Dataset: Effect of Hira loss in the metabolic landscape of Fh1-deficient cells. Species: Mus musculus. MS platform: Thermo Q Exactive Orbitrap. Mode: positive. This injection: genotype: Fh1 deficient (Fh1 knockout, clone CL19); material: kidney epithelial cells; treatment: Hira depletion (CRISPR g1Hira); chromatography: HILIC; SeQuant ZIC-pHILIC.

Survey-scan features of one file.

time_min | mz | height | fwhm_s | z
6.91 | 250.051 | 2.2e6 | 23 | 1
6.91 | 180.086 | 8.6e5 | 20 | -
6.91 | 146.165 | 8.5e5 | 31 | -
6.91 | 195.088 | 7.3e5 | 53 | -
6.91 | 203.052 | 5.9e5 | 13 | -
6.91 | 158.154 | 4.9e5 | 74 | -
6.91 | 140.011 | 4.1e5 | 28 | -
6.91 | 207.639 | 3.8e5 | 12 | -
6.91 | 145.049 | 3.7e5 | 14 | -
6.91 | 161.092 | 3.5e5 | 15 | -
6.91 | 165.102 | 3.5e5 | 6 | -
6.91 | 187.097 | 3.0e5 | 7 | -
6.91 | 129.102 | 2.9e5 | 6 | -
6.91 | 461.138 | 2.8e5 | 12 | -
6.91 | 85.028 | 2.6e5 | 16 | -
6.91 | 210.113 | 2.6e5 | 8 | -
6.91 | 148.047 | 2.5e5 | 7 | -
6.91 | 127.039 | 2.4e5 | 10 | -
6.91 | 144.982 | 2.4e5 | 9 | -
6.91 | 84.044 | 2.2e5 | 8 | -
6.91 | 122.096 | 2.1e5 | 12 | -
6.91 | 196.097 | 1.9e5 | 22 | -
6.93 | 384.221 | 6.2e5 | 44 | -
6.93 | 118.065 | 6.0e5 | 28 | -
6.93 | 394.172 | 4.4e5 | 18 | -
6.93 | 262.143 | 4.1e5 | 38 | -
6.93 | 182.092 | 3.7e5 | 21 | -
6.93 | 240.142 | 3.5e5 | 9 | -
6.93 | 151.123 | 3.4e5 | 28 | -
6.93 | 148.042 | 2.3e5 | 6 | -
6.93 | 328.201 | 2.1e5 | 18 | -
6.93 | 156.077 | 2.0e5 | 8 | -
6.93 | 404.186 | 2.0e5 | 12 | -
6.95 | 353.206 | 4.9e5 | 56 | -
6.95 | 275.103 | 4.8e5 | 23 | -
6.95 | 339.620 | 4.0e5 | 19 | -
6.95 | 162.123 | 3.2e5 | 8 | -
6.95 | 199.180 | 2.3e5 | 7 | -
6.95 | 198.097 | 2.2e5 | 14 | -
6.97 | 302.070 | 4.7e5 | 17 | -
